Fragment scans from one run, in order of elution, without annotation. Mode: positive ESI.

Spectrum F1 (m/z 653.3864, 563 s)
	190.1175 9
	214.1222 9
	272.0520 9
	281.0377 9
	385.9321 10
	543.1096 9
	607.3832 9
	637.9551 11
	640.9382 11
	653.3870 100

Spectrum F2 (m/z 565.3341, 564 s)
	89.0586 6
	139.1097 7
	214.0858 6
	227.0869 7
	274.8998 5
	347.9270 6
	381.4100 6
	402.2961 5
	452.1406 5
	565.3300 100

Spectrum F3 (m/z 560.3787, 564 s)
	123.0829 18
	133.0839 31
	185.0752 19
	233.0522 22
	233.1877 24
	403.2288 18
	452.2016 20
	467.9045 25
	506.9024 22
	560.3740 100

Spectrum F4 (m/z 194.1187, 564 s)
	95.0884 15
	132.9735 13
	135.0483 15
	138.0684 33
	149.0151 16
	150.9343 14
	151.9489 12
	170.9609 14
	179.0044 14
	194.1176 100

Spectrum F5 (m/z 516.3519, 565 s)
	121.0685 28
	269.0442 22
	277.2165 29
	277.2356 25
	323.0212 23
	413.2437 19
	440.8727 20
	469.4922 21
	471.3236 30
	516.3531 100

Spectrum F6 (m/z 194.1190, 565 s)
	109.9616 14
	135.0458 27
	151.9517 35
	152.9508 28
	167.0728 14
	169.9612 15
	170.9464 14
	171.9597 30
	172.0228 16
	194.1187 100

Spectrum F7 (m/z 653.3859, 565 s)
	89.0597 25
	140.9566 20
	153.0905 18
	175.0232 22
	184.0742 19
	206.9692 20
	243.1125 19
	422.0443 20
	568.9894 21
	653.3851 100

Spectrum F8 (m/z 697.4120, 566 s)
	129.0548 13
	131.0840 14
	153.0149 12
	156.0751 12
	230.9123 12
	452.9672 12
	464.2139 12
	535.3070 12
	695.4337 17
	697.4134 100

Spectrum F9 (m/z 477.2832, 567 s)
	184.0693 8
	202.8769 8
	255.2271 7
	271.0935 12
	278.0867 8
	316.0594 7
	339.2332 8
	417.2218 8
	474.3640 9
	477.2821 100

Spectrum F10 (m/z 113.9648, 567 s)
	90.9497 27
	91.0017 42
	92.0011 31
	92.9471 8
	99.0087 11
	100.0285 11
	100.9320 6
	105.9541 9
	111.9731 8
	113.9645 100

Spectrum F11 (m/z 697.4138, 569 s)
	133.0849 14
	146.0939 20
	155.0995 14
	331.1713 14
	336.8870 15
	357.3643 15
	372.1353 14
	467.2422 18
	591.2213 17
	697.4150 100

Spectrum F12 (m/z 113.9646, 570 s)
	83.0621 7
	90.9482 34
	91.0035 48
	92.0044 13
	96.0476 8
	98.0372 10
	100.0057 14
	101.0040 12
	102.0115 6
	113.9648 100

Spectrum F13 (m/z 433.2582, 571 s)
	97.0636 12
	131.0037 11
	131.9764 14
	154.9936 15
	160.9618 11
	166.9970 11
	220.9378 11
	393.2030 11
	393.2929 15
	433.2582 100

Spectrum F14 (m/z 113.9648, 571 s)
	81.9961 11
	82.0559 6
	87.9928 6
	89.9426 5
	90.9501 8
	91.0044 25
	92.0011 6
	100.9429 7
	101.0046 8
	113.9649 100

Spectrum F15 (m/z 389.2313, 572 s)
	117.0602 12
	147.0665 22
	149.0228 15
	173.0464 12
	212.1971 11
	221.1172 12
	239.0658 11
	320.9036 15
	359.2864 12
	389.2287 100

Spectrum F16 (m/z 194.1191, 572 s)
	107.9640 16
	109.9613 11
	135.0428 37
	145.9320 12
	152.9328 13
	155.9776 18
	164.9870 25
	170.9459 16
	171.0350 11
	194.1190 100

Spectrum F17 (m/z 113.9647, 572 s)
	80.9967 10
	81.9999 13
	90.9496 75
	91.0023 100
	92.0003 26
	100.0059 23
	102.0072 26
	109.0127 23
	111.0208 12
	113.9644 65

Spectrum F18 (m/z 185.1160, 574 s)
	84.9610 17
	97.0323 12
	101.9508 18
	132.9679 20
	142.9612 15
	144.9957 24
	160.9719 10
	166.9905 18
	179.9863 12
	185.1171 100

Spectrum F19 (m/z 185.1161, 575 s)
	84.9627 7
	113.9647 8
	114.9477 7
	122.9133 7
	132.9682 17
	143.9674 9
	153.9610 10
	163.9401 12
	169.0959 9
	185.1143 100

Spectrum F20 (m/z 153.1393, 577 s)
	81.9386 8
	84.9598 8
	102.9490 6
	107.9613 9
	109.9608 4
	111.9728 14
	125.9402 10
	153.1403 100

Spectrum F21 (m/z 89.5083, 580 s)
	82.9978 15
	87.0055 100

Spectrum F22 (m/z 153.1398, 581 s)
	97.0647 15
	108.9594 6
	109.9619 11
	113.9624 10
	125.9661 10
	130.9614 7
	133.9551 8
	141.9685 12
	142.9697 12
	153.1397 100

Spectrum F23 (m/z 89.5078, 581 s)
	77.9976 7
	86.0070 8
	87.0054 100
	88.0056 8

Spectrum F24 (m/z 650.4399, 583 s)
	163.0074 45
	175.1350 37
	184.0756 81
	206.9693 27
	375.4180 32
	409.1202 39
	537.2715 34
	549.2215 32
	648.4346 100
	650.4341 73

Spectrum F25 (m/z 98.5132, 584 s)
	87.0075 100
	87.0542 14
	87.0985 7
	88.0071 27
	95.0164 10
	96.0086 30
	97.0113 32

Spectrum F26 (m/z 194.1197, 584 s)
	95.0889 21
	107.9607 21
	108.9614 26
	109.9577 25
	135.0439 40
	135.1175 15
	151.9376 21
	158.0578 20
	172.9806 16
	194.1176 100

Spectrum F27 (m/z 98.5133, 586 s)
	77.9999 21
	86.0028 11
	87.0054 100
	88.0053 12
	96.0110 75
	97.0105 30

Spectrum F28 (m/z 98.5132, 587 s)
	86.0082 9
	86.9738 9
	87.0065 66
	88.0030 11
	96.0097 100
	97.0081 18

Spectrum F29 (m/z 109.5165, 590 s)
	78.0000 33
	82.9993 6
	86.0111 4
	87.0049 100
	95.0120 5
	96.0108 77
	97.0118 6
	99.0138 19
	99.9474 4

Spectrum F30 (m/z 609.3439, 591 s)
	124.0835 8
	157.0138 7
	265.1432 12
	394.0535 7
	403.7531 8
	491.7574 7
	593.9888 7
	606.3961 8
	607.3275 22
	609.3349 100

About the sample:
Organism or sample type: Mus musculus
Acquired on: maXis 4G
Preparation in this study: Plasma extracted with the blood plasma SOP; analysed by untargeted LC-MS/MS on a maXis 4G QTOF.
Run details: group: germ-free mouse
Study: Nobel twin study blood plasma
